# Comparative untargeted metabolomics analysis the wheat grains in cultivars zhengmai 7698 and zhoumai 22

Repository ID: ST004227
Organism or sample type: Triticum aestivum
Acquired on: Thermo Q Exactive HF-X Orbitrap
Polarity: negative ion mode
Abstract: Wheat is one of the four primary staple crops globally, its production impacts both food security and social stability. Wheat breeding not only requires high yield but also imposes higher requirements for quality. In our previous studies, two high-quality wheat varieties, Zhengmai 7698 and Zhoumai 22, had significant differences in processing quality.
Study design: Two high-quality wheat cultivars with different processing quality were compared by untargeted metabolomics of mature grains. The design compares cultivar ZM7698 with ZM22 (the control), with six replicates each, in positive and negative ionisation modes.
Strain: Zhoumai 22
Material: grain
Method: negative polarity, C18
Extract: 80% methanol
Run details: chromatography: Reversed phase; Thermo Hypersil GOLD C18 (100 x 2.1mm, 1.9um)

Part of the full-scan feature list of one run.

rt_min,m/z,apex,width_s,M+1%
9.28,721.5035,3.2e6,41,44
9.28,395.2914,2.6e6,4,25
9.28,391.3220,2.1e6,6,-
9.28,283.2279,1.3e6,5,-
9.28,311.2957,1.3e6,9,-
9.30,1026.6057,4.3e6,5,52
9.30,971.6115,3.6e6,4,55
9.31,724.2286,4.1e6,5,30
9.31,453.2013,3.1e6,9,22
9.31,792.2163,2.4e6,5,44
9.31,1094.5930,1.6e6,4,60
9.32,588.2536,9.1e6,5,27
9.32,478.2941,7.1e6,5,27
9.32,656.2410,5.8e6,5,31
9.32,847.2107,4.2e6,6,33
9.32,389.2465,4.2e6,5,18
9.32,860.2036,1.7e6,4,-
9.32,546.2819,1.4e6,5,-
9.32,982.5412,1.4e6,4,67
9.33,915.1985,2.9e6,6,34
9.33,390.3013,2.2e6,5,39
9.33,507.0632,2.0e6,5,-
9.33,983.1854,1.8e6,7,37
9.33,947.6106,1.6e6,3,46
9.33,1051.1722,1.3e6,6,-
9.34,779.2234,6.9e6,6,32
9.34,269.0457,2.3e6,4,-
9.34,1002.6064,2.3e6,4,51
9.34,507.4748,1.7e6,5,-
9.34,552.3308,1.4e6,5,-
9.35,744.2941,4.2e6,7,34
9.35,821.5451,3.8e6,15,56
9.35,441.3010,1.6e6,5,-
9.36,676.3063,6.8e6,6,28
9.36,491.3228,4.9e6,4,28
9.36,152.9949,4.2e6,6,-
9.36,812.2813,2.9e6,7,29
9.36,112.9704,2.0e6,12,-
9.37,116.9274,8.9e6,20,-
9.37,130.9431,7.1e6,16,-
9.37,239.2014,4.6e6,6,16
9.37,471.3118,4.6e6,5,30
9.37,466.2940,4.2e6,5,29
9.37,457.3328,1.3e6,4,-
9.38,297.2435,9.6e6,6,23
9.38,569.2117,3.9e6,6,29
9.38,880.2685,2.4e6,6,-
9.38,365.2309,2.3e6,6,29
9.38,409.2363,1.4e6,6,-
9.38,1016.2436,1.3e6,6,45
9.39,496.2684,7.2e6,6,29
9.39,591.1935,5.2e6,6,25
9.39,563.3440,4.5e6,4,-
9.39,132.9224,3.4e6,17,-
9.39,659.1814,3.1e6,6,23
9.39,465.3114,2.7e6,5,39
9.39,607.4223,2.5e6,13,40
9.39,518.2500,2.4e6,5,31
9.39,727.1685,2.0e6,6,-
9.39,948.2553,1.9e6,6,35
9.39,116.9197,1.7e6,16,-
9.39,795.1554,1.4e6,5,-
9.39,586.2384,1.4e6,5,-
9.40,310.9310,5.8e6,20,7
9.40,369.2049,2.6e6,5,30
9.40,521.9137,2.4e6,14,-
9.41,453.9264,2.5e6,19,-
9.41,299.2592,2.1e6,6,24
9.41,443.3171,1.3e6,6,-
9.42,571.2893,8.0e6,6,34
9.42,306.9192,2.7e6,19,-
9.42,312.2546,1.9e6,5,-
9.42,239.0711,1.8e6,8,-
9.42,510.8814,1.7e6,18,-
9.43,442.8943,1.7e6,18,-
9.43,238.9314,1.6e6,18,-
9.44,473.2916,3.0e6,5,26
9.46,439.2492,5.7e6,5,26
9.46,389.2465,3.6e6,5,20
9.46,475.1903,3.2e6,5,26
9.47,617.1549,8.2e6,6,25
9.47,685.1426,6.3e6,6,30
9.47,753.1302,4.5e6,6,29
9.47,407.2023,4.2e6,5,20
9.47,631.4949,3.5e6,4,44
9.47,821.1180,3.4e6,6,-
9.47,323.2227,2.6e6,5,22
9.47,475.1627,2.6e6,5,-
9.47,917.3617,2.1e6,3,-
9.47,543.1503,2.0e6,5,23
9.47,543.1777,2.0e6,5,-
9.47,889.1055,1.9e6,6,-
9.47,985.3486,1.6e6,4,35
9.47,571.4348,1.6e6,4,46
9.47,315.2540,1.3e6,5,-
9.48,295.1890,7.7e6,4,17
9.48,577.4242,6.5e6,3,39
9.48,713.3994,4.4e6,3,33
9.48,645.4120,4.1e6,3,43
9.48,781.3869,3.3e6,3,44
9.48,849.3745,2.2e6,4,61
9.48,527.4083,1.9e6,3,36
9.48,410.2735,1.9e6,4,30
9.48,611.1376,1.7e6,7,28
9.49,407.1754,6.2e6,5,23
9.49,499.1517,2.3e6,5,26
9.49,431.1638,2.0e6,5,-
9.49,340.2851,1.9e6,5,27
9.49,363.1767,1.7e6,5,-
9.49,731.3712,1.4e6,3,-
9.49,357.1598,1.4e6,6,-
9.49,391.1979,1.3e6,5,-
9.50,327.2906,2.9e6,4,-
9.50,567.1392,1.6e6,6,-
9.50,339.2904,1.6e6,9,-
9.50,635.1269,1.5e6,6,-
9.51,447.2521,1.9e6,6,-
9.53,619.2482,2.6e6,5,31
9.53,687.2360,2.3e6,5,31
9.53,895.5522,1.6e6,19,-
9.53,455.3168,1.3e6,6,-
9.54,551.2606,8.5e6,6,28
9.54,546.2817,7.5e6,5,25
9.54,459.3119,5.2e6,5,28
9.54,614.2697,2.2e6,5,29
9.54,682.2572,1.5e6,5,41
9.55,366.1248,2.1e6,8,24
9.55,413.3272,1.7e6,5,24
9.55,962.5352,1.3e6,14,61
9.56,634.3346,4.5e6,4,28
9.56,449.3251,3.6e6,9,31
9.56,326.2700,3.5e6,4,29
9.56,894.5486,3.2e6,18,-
9.56,623.2721,2.2e6,5,31
9.56,702.3216,1.9e6,5,32
9.57,766.5395,6.0e6,26,49
9.57,395.3165,5.3e6,7,28
9.57,630.3778,1.6e6,6,41
9.58,517.3377,3.0e6,5,26
9.58,662.4042,1.8e6,8,41
9.58,397.3323,6.7e6,6,27
9.58,831.5039,3.0e6,13,52
9.58,1323.9052,2.9e6,5,56
9.58,224.0689,2.8e6,6,-
9.58,1376.6037,1.9e6,6,41
9.58,1061.6790,1.9e6,3,64
9.58,465.3204,1.9e6,6,32
9.58,584.3580,1.4e6,6,-
9.59,1171.6377,9.6e6,5,60
9.59,481.2592,4.5e6,6,25
9.59,540.5725,2.4e6,6,43
9.59,1321.8910,2.1e6,6,85
9.59,480.5121,1.6e6,5,-
9.60,530.3023,7.2e6,7,25
9.60,1239.6245,6.6e6,5,51
9.60,409.2361,6.0e6,6,21
9.60,446.2892,3.4e6,5,44
9.60,548.2972,2.8e6,7,29
9.60,1443.5860,2.1e6,5,48
9.60,540.1101,1.8e6,8,-
9.60,598.2892,1.7e6,8,-
9.60,606.3079,1.7e6,6,-
9.60,1480.9420,1.5e6,6,95
9.60,265.2172,1.3e6,7,-
9.60,435.2515,1.3e6,5,-
9.61,880.2686,9.8e6,8,29
9.61,337.2056,8.0e6,6,19
9.61,121.0283,7.2e6,4,-
9.61,1307.6119,4.9e6,5,48
9.61,1375.5991,3.2e6,6,-
9.61,540.0998,3.1e6,6,27
9.61,726.6260,1.3e6,7,58
9.61,652.6248,1.3e6,6,-
9.62,540.2927,6.9e6,5,-
9.62,480.2777,3.9e6,5,-
9.62,323.2591,2.4e6,5,26
9.62,540.2680,1.5e6,9,-
9.62,491.3225,1.4e6,5,-
9.63,948.2557,6.4e6,9,41
9.63,1016.2432,5.3e6,8,41
9.63,1084.2302,3.8e6,8,36
9.63,522.2844,3.3e6,5,23
9.63,457.3327,3.1e6,4,39
9.63,1152.2177,2.4e6,9,34
9.63,626.5731,1.8e6,8,44
9.63,1220.2041,1.4e6,9,40
9.63,806.2641,1.3e6,7,40
9.64,471.3119,4.6e6,6,32
9.64,327.2905,1.6e6,5,-
9.64,417.3376,1.4e6,4,-
9.65,375.2753,9.5e6,4,24
9.65,299.2591,1.5e6,4,-
9.67,345.2047,3.9e6,5,21
9.68,377.2101,1.6e6,6,-
9.69,297.2435,7.7e6,6,19
9.69,1053.5992,2.8e6,16,64
9.69,365.2311,1.7e6,5,-
9.70,383.1754,1.9e6,7,-
9.71,321.2047,8.0e6,9,23
9.71,525.1673,2.9e6,8,27
